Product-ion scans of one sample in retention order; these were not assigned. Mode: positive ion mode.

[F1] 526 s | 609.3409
(158.967 5)
(173.019 7)
(184.069 10)
(198.170 8)
(200.951 58)
(201.958 8)
(216.926 15)
(218.857 7)
(218.909 6)
(226.942 9)
(254.825 6)
(283.262 39)
(296.901 7)
(389.332 6)
(402.947 5)
(411.315 7)
(607.319 7)
(607.406 7)
(607.513 10)
(609.334 100)

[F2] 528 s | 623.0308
(125.994 6)
(158.958 14)
(204.978 6)
(216.919 17)
(226.952 15)
(267.940 10)
(269.940 6)
(289.948 11)
(290.924 9)
(291.941 6)
(292.935 6)
(331.948 24)
(332.946 6)
(333.953 7)
(341.204 7)
(343.223 8)
(349.965 8)
(351.938 11)
(373.972 9)
(391.980 8)
(393.966 32)
(413.976 20)
(414.958 8)
(415.910 6)
(415.935 6)
(415.969 24)
(455.978 23)
(457.986 10)
(475.987 19)
(477.992 45)
(493.994 6)
(540.000 98)
(541.018 11)
(558.011 28)
(620.549 6)
(623.032 100)

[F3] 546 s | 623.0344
(158.964 14)
(200.946 7)
(208.890 10)
(212.917 7)
(216.925 32)
(218.910 7)
(226.951 28)
(241.049 7)
(250.858 7)
(289.922 7)
(289.942 8)
(290.932 9)
(291.933 7)
(311.952 10)
(329.960 7)
(331.924 8)
(331.960 12)
(349.964 7)
(351.942 8)
(351.967 8)
(352.939 6)
(371.195 7)
(393.967 19)
(395.963 7)
(413.960 12)
(415.973 19)
(455.969 20)
(475.998 14)
(477.991 44)
(519.981 9)
(540.007 100)
(541.012 7)
(558.019 44)
(558.999 11)
(621.456 9)
(623.030 75)

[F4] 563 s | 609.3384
(135.005 18)
(150.909 8)
(158.964 19)
(176.044 7)
(200.954 75)
(206.898 8)
(214.080 5)
(216.924 32)
(218.916 21)
(226.959 11)
(239.085 7)
(266.862 5)
(283.255 30)
(286.072 6)
(300.955 5)
(303.224 7)
(311.284 7)
(336.831 5)
(336.938 5)
(607.309 12)
(609.342 100)

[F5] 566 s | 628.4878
(158.962 4)
(164.920 2)
(216.920 3)
(218.916 5)
(226.950 8)
(349.153 2)
(349.207 5)
(560.500 100)
(561.499 34)
(562.454 4)
(562.504 12)

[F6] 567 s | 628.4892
(158.956 7)
(176.069 6)
(200.953 4)
(206.895 6)
(208.882 4)
(216.925 10)
(218.922 13)
(222.877 4)
(226.953 25)
(227.945 4)
(233.085 4)
(299.133 6)
(301.204 5)
(318.163 4)
(349.202 8)
(560.455 24)
(560.503 100)
(561.409 8)
(561.494 43)
(562.501 10)
(569.376 6)
(570.305 4)
(626.482 4)

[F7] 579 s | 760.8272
(147.998 4)
(158.960 20)
(176.035 5)
(184.034 5)
(184.069 14)
(185.080 4)
(200.954 6)
(206.888 4)
(208.885 4)
(216.923 51)
(218.920 31)
(219.090 4)
(226.951 100)
(241.065 10)
(264.270 5)
(286.906 6)
(294.923 7)
(299.077 4)
(306.178 4)
(321.240 4)
(352.900 16)
(354.902 5)
(355.072 4)
(359.022 4)
(412.848 4)
(420.860 5)
(420.904 4)
(422.878 7)
(430.900 5)
(694.508 4)

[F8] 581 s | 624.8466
(158.964 27)
(176.064 3)
(182.969 3)
(200.948 5)
(206.971 2)
(208.894 3)
(216.923 31)
(218.918 10)
(226.951 42)
(227.935 3)
(269.928 3)
(283.250 4)
(284.903 3)
(287.924 2)
(290.923 3)
(294.942 3)
(331.944 6)
(332.999 3)
(352.881 3)
(353.951 2)
(359.198 2)
(363.156 3)
(370.225 2)
(393.971 7)
(413.986 3)
(455.988 4)
(475.999 10)
(477.933 4)
(477.994 6)
(539.990 17)
(541.010 4)
(558.008 8)
(559.020 3)
(621.929 10)
(622.029 100)
(623.029 22)

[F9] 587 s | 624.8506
(158.964 34)
(200.953 6)
(206.972 3)
(216.923 52)
(218.071 4)
(218.888 3)
(218.919 14)
(226.951 74)
(227.958 5)
(233.960 4)
(239.953 3)
(268.858 3)
(270.968 4)
(274.920 3)
(286.038 3)
(288.897 3)
(329.956 3)
(331.960 3)
(353.961 3)
(393.976 3)
(413.970 6)
(415.969 9)
(455.922 4)
(455.991 4)
(475.983 6)
(476.984 3)
(477.992 9)
(540.008 19)
(557.959 3)
(558.017 8)
(559.521 4)
(621.501 3)
(621.838 4)
(622.027 100)
(622.441 5)
(623.030 33)

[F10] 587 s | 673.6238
(137.001 9)
(158.961 23)
(162.045 14)
(196.868 12)
(198.861 10)
(200.956 63)
(206.890 42)
(208.891 9)
(216.922 100)
(218.918 30)
(226.950 74)
(273.068 9)
(274.877 13)
(284.892 10)
(336.931 13)
(344.872 8)

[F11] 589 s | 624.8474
(125.994 3)
(148.931 2)
(158.963 28)
(161.027 2)
(176.063 5)
(200.947 5)
(204.978 4)
(206.975 3)
(208.889 4)
(216.877 3)
(216.924 44)
(218.921 9)
(226.901 4)
(226.951 51)
(284.913 3)
(331.893 2)
(351.968 2)
(352.861 2)
(352.895 4)
(354.905 2)
(393.983 3)
(413.966 3)
(416.952 2)
(430.291 2)
(455.963 2)
(475.990 3)
(477.953 3)
(540.011 16)
(540.961 3)
(541.003 3)
(558.010 5)
(559.513 6)
(621.505 2)
(622.030 100)
(623.036 17)

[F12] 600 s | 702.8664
(135.002 4)
(156.972 3)
(158.965 35)
(162.056 3)
(175.036 3)
(176.058 3)
(216.898 4)
(216.924 4)
(218.918 6)
(226.951 100)
(227.959 3)
(228.956 3)
(290.964 2)
(294.934 5)
(299.125 3)
(302.020 3)
(362.915 10)
(430.904 3)
(699.577 5)

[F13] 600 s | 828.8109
(158.963 9)
(176.062 4)
(206.893 4)
(216.922 42)
(217.085 4)
(218.919 27)
(226.892 4)
(226.952 100)
(227.951 6)
(266.851 4)
(284.916 6)
(294.937 11)
(325.184 4)
(327.228 5)
(352.899 28)
(354.865 4)
(354.906 6)
(362.865 7)
(362.928 18)
(420.882 24)
(422.887 12)
(430.914 12)
(456.977 4)
(488.875 11)

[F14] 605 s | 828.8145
(158.963 17)
(175.037 4)
(176.051 5)
(200.952 10)
(216.921 64)
(218.887 4)
(218.917 25)
(226.952 100)
(227.929 5)
(228.952 4)
(284.917 4)
(286.041 4)
(286.914 7)
(291.881 5)
(294.899 4)
(294.939 6)
(301.214 6)
(325.175 5)
(352.899 24)
(353.916 5)
(354.864 5)
(362.924 19)
(401.047 4)
(404.899 5)
(420.836 8)
(420.878 18)
(422.888 11)
(430.881 4)
(474.936 4)
(490.856 4)
(556.827 4)
(625.450 4)
(691.539 5)
(692.959 4)
(696.832 4)
(768.559 4)

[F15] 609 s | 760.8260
(120.980 3)
(158.928 4)
(158.963 19)
(184.069 4)
(185.065 4)
(200.956 4)
(216.922 55)
(218.875 3)
(218.918 15)
(226.949 100)
(284.917 6)
(286.911 3)
(287.024 3)
(291.983 3)
(294.940 7)
(298.024 3)
(299.010 3)
(301.140 3)
(312.050 4)
(326.910 3)
(336.930 4)
(352.900 26)
(354.908 4)
(354.967 3)
(355.203 3)
(356.940 3)
(362.907 4)
(362.929 5)
(375.213 3)
(393.165 3)
(420.882 7)
(430.915 6)
(488.898 3)
(514.209 3)
(693.430 4)
(757.487 4)

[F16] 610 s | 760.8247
(135.005 4)
(158.964 19)
(159.066 3)
(176.075 5)
(184.074 5)
(200.953 4)
(216.865 5)
(216.923 74)
(218.917 11)
(226.899 9)
(226.952 100)
(227.946 5)
(270.989 5)
(284.912 6)
(286.967 4)
(294.912 7)
(294.943 10)
(325.180 3)
(352.895 17)
(354.018 3)
(354.884 10)
(362.925 8)
(420.886 10)
(430.914 9)
(432.855 3)
(490.977 3)
(691.445 3)
(691.526 4)
(692.497 5)

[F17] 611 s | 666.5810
(135.003 6)
(176.072 5)
(190.925 5)
(200.952 24)
(216.922 9)
(226.952 46)
(258.916 5)
(260.949 9)
(268.957 7)
(270.984 16)
(271.147 5)
(283.266 6)
(294.942 5)
(311.297 57)
(312.074 5)
(312.294 15)
(326.872 6)
(362.924 4)
(430.856 4)
(472.967 5)
(493.043 4)
(666.581 100)

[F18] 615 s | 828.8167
(140.976 3)
(158.965 17)
(200.950 6)
(216.923 45)
(217.936 3)
(218.074 3)
(218.886 3)
(218.917 18)
(226.897 4)
(226.948 100)
(227.913 3)
(227.954 7)
(239.111 3)
(243.942 6)
(268.932 3)
(284.911 8)
(289.987 3)
(292.953 4)
(294.931 4)
(298.025 8)
(310.938 3)
(320.956 3)
(322.985 3)
(352.893 24)
(354.902 13)
(357.209 3)
(362.928 9)
(363.183 3)
(420.871 18)
(422.879 11)
(430.910 7)
(488.879 5)
(556.863 4)
(613.497 3)
(691.384 5)
(695.077 3)

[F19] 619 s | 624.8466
(143.045 5)
(158.961 30)
(176.059 4)
(177.072 5)
(182.973 5)
(200.950 6)
(216.923 56)
(218.906 12)
(224.122 4)
(226.879 4)
(226.953 86)
(227.900 4)
(229.974 5)
(265.912 4)
(284.975 4)
(349.949 4)
(351.944 4)
(352.903 7)
(354.892 6)
(391.970 4)
(393.972 7)
(396.974 5)
(415.986 8)
(420.881 6)
(476.001 9)
(477.925 7)
(477.993 15)
(516.235 4)
(539.857 4)
(540.006 15)
(540.995 9)
(557.931 4)
(558.033 6)
(622.026 100)
(622.981 10)
(623.036 23)

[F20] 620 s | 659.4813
(158.969 7)
(176.066 4)
(184.979 5)
(216.913 6)
(226.950 12)
(260.939 4)
(301.216 8)
(310.028 4)
(591.387 5)
(591.494 100)
(592.492 30)
(593.507 7)

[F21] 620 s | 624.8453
(125.999 4)
(135.002 4)
(149.128 3)
(150.932 6)
(158.964 33)
(159.975 4)
(200.952 5)
(216.921 36)
(217.077 4)
(218.920 14)
(226.949 62)
(290.916 3)
(329.946 4)
(331.950 6)
(351.014 3)
(351.952 4)
(355.148 3)
(393.933 4)
(393.970 5)
(404.078 3)
(455.991 8)
(475.991 5)
(477.994 6)
(478.987 3)
(490.941 3)
(539.963 10)
(540.004 17)
(557.985 5)
(558.025 5)
(621.394 3)
(621.899 11)
(622.025 100)
(622.979 7)
(623.030 20)
(623.338 5)

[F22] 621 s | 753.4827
(135.000 5)
(158.934 6)
(158.959 12)
(176.054 6)
(200.956 4)
(208.881 4)
(216.915 12)
(218.904 6)
(218.924 10)
(226.951 30)
(260.936 5)
(276.878 5)
(280.973 5)
(285.001 5)
(286.906 4)
(310.979 5)
(326.989 4)
(347.107 4)
(352.894 5)
(396.912 4)
(420.874 4)
(426.872 4)
(617.415 11)
(617.508 100)
(618.505 38)
(619.460 5)
(619.497 5)

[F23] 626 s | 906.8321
(158.962 5)
(200.952 4)
(206.943 4)
(216.921 6)
(218.914 6)
(226.951 100)
(227.946 7)
(243.939 3)
(244.986 3)
(249.189 3)
(294.935 13)
(298.037 3)
(302.967 4)
(362.925 34)
(430.908 25)
(498.883 10)
(770.552 3)

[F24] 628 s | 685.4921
(158.964 14)
(200.949 5)
(216.926 18)
(218.916 8)
(226.946 16)
(313.279 11)
(339.263 9)
(339.298 6)
(359.021 7)
(617.424 24)
(617.503 100)
(618.397 6)
(618.428 14)
(618.511 55)
(619.469 6)
(619.519 9)
(683.414 5)
(683.455 7)

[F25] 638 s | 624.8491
(125.011 3)
(149.057 3)
(158.960 23)
(162.050 6)
(171.995 3)
(177.052 3)
(216.924 31)
(218.074 3)
(218.880 4)
(218.918 8)
(226.951 45)
(260.953 3)
(265.956 3)
(285.035 4)
(291.898 3)
(393.983 8)
(413.975 3)
(415.975 3)
(455.976 3)
(457.991 3)
(475.982 6)
(477.894 4)
(477.948 5)
(477.992 11)
(496.000 3)
(539.911 3)
(540.003 13)
(541.002 5)
(541.990 3)
(558.016 10)
(560.005 3)
(621.418 4)
(621.870 4)
(622.031 100)
(623.027 17)
(623.322 4)

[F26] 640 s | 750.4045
(135.008 2)
(158.964 3)
(216.919 6)
(226.941 3)
(270.971 3)
(693.273 3)
(693.349 3)
(709.379 100)
(710.382 44)
(711.215 3)
(711.379 64)
(712.379 16)
(713.391 5)
(750.394 2)

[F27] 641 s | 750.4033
(270.977 4)
(653.306 2)
(693.336 2)
(694.347 2)
(695.345 2)
(709.377 100)
(710.207 3)
(710.380 42)
(711.378 55)
(712.380 20)
(713.391 3)
(750.399 2)

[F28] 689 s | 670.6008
(120.979 5)
(135.004 7)
(158.964 4)
(174.948 4)
(200.949 3)
(226.952 11)
(254.961 3)
(270.976 5)
(311.296 5)
(312.294 14)
(362.896 3)
(362.931 3)
(430.912 3)
(668.636 3)
(670.605 100)

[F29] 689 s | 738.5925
(158.927 6)
(158.964 17)
(175.037 5)
(176.062 8)
(200.951 11)
(226.951 25)
(227.953 4)
(231.026 4)
(270.972 5)
(312.039 4)
(362.922 7)
(399.042 6)
(430.910 4)
(670.361 4)
(670.607 100)
(671.529 13)
(671.608 49)
(672.608 13)

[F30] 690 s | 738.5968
(108.950 3)
(140.071 4)
(162.053 3)
(175.046 3)
(176.060 3)
(193.016 3)
(226.950 21)
(243.068 3)
(260.936 3)
(270.968 5)
(286.979 3)
(362.925 3)
(418.110 3)
(468.977 3)
(535.005 3)
(670.407 3)
(670.470 6)
(670.604 100)
(671.498 6)
(671.554 22)
(671.614 45)
(672.549 3)
(672.604 17)
(736.594 3)

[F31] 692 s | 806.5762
(158.961 13)
(197.016 5)
(216.923 6)
(226.951 30)
(270.967 12)
(271.991 5)
(413.140 5)
(430.891 6)
(670.457 6)
(670.610 100)
(671.608 58)
(672.591 12)
(672.630 14)

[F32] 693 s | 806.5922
(132.991 5)
(134.995 7)
(158.964 14)
(200.944 7)
(226.921 14)
(226.956 38)
(243.942 14)
(252.975 6)
(260.950 7)
(265.980 9)
(270.975 12)
(322.973 8)
(353.091 6)
(362.921 11)
(480.844 6)
(670.461 10)
(670.606 100)
(671.608 60)
(672.596 11)

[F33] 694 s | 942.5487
(128.144 5)
(134.999 6)
(158.959 29)
(159.968 10)
(162.017 5)
(162.050 6)
(200.952 4)
(205.168 5)
(226.950 100)
(227.948 5)
(270.983 11)
(286.986 6)
(294.938 17)
(312.021 6)
(336.911 6)
(352.896 5)
(362.918 16)
(430.911 8)
(465.215 5)
(466.900 5)
(533.000 5)
(543.305 5)
(670.597 10)
(671.627 6)

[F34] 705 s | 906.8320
(158.964 10)
(167.056 2)
(226.951 100)
(227.951 6)
(239.094 3)
(294.935 10)
(298.035 2)
(362.923 25)
(430.913 22)
(498.893 8)
(566.896 4)

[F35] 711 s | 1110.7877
(158.966 10)
(200.956 7)
(226.908 9)
(226.947 100)
(227.936 5)
(227.957 5)
(243.942 5)
(269.970 6)
(270.960 6)
(294.934 8)
(296.003 8)
(298.022 12)
(362.874 10)
(362.925 46)
(363.895 4)
(364.932 8)
(420.889 8)
(428.981 4)
(430.835 8)
(430.908 62)
(431.911 10)
(498.833 5)
(498.897 42)
(500.930 4)
(535.150 4)
(542.935 5)
(566.889 28)
(566.951 6)
(567.882 4)
(634.691 5)
(634.838 10)
(634.883 11)
(702.859 7)
(734.278 5)
(770.798 6)
(771.871 6)

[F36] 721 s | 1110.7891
(158.964 14)
(176.065 4)
(200.948 5)
(210.169 4)
(226.879 6)
(226.953 100)
(270.975 8)
(294.863 7)
(294.938 12)
(296.947 6)
(362.860 8)
(362.922 50)
(420.896 6)
(430.762 5)
(430.793 5)
(430.835 4)
(430.913 81)
(432.909 5)
(472.907 5)
(474.926 5)
(498.774 6)
(498.896 38)
(499.882 5)
(510.931 4)
(566.888 11)
(567.894 6)
(568.875 4)
(624.853 4)
(632.900 4)
(634.880 16)
(635.875 5)
(637.906 5)
(657.957 6)
(702.861 11)

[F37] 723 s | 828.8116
(134.994 9)
(158.964 28)
(162.058 5)
(197.944 5)
(200.956 14)
(216.881 7)
(216.922 64)
(217.082 6)
(218.921 17)
(226.953 100)
(227.950 10)
(270.946 6)
(270.976 11)
(283.007 5)
(284.122 6)
(284.975 7)
(294.914 5)
(294.940 10)
(336.925 6)
(340.971 5)
(343.032 5)
(352.903 15)
(354.898 10)
(355.941 5)
(356.075 6)
(362.920 16)
(416.977 5)
(420.892 12)
(422.961 6)
(423.072 5)
(430.899 5)
(485.842 5)
(488.858 5)
(557.899 6)
(558.957 5)
(690.639 9)

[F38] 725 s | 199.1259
(143.056 7)
(153.046 12)
(154.056 5)
(169.081 24)
(169.138 5)
(170.045 4)
(170.069 8)
(171.023 4)
(173.033 5)
(181.063 7)
(181.115 100)
(182.113 9)
(185.120 6)

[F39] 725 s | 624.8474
(148.938 6)
(158.964 52)
(175.028 6)
(200.937 8)
(216.920 49)
(217.092 8)
(218.917 21)
(226.908 11)
(226.950 63)
(243.933 6)
(283.012 4)
(284.917 4)
(294.922 6)
(327.281 4)
(331.942 8)
(332.961 5)
(352.940 4)
(372.954 5)
(393.972 4)
(413.976 5)
(415.957 4)
(415.982 5)
(418.968 8)
(422.964 4)
(475.992 8)
(477.945 7)
(478.001 6)
(491.250 4)
(539.951 4)
(539.999 6)
(558.003 16)
(621.779 4)
(621.895 5)
(622.035 100)
(622.434 5)
(623.031 21)

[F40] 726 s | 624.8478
(148.934 3)
(158.924 3)
(158.964 32)
(159.971 4)
(176.069 3)
(200.949 8)
(216.841 3)
(216.884 9)
(216.923 58)
(217.080 4)
(218.885 3)
(218.922 13)
(219.008 3)
(226.885 5)
(226.951 72)
(227.961 3)
(243.936 3)
(280.995 3)
(285.952 3)
(294.941 3)
(331.949 6)
(351.952 3)
(352.894 6)
(393.963 6)
(413.972 4)
(455.946 3)
(455.982 7)
(477.982 4)
(540.007 20)
(553.346 3)
(558.025 7)
(558.092 3)
(621.897 7)
(622.028 100)
(622.916 3)
(623.028 15)

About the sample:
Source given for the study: animalia
Acquired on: maXis
Preparation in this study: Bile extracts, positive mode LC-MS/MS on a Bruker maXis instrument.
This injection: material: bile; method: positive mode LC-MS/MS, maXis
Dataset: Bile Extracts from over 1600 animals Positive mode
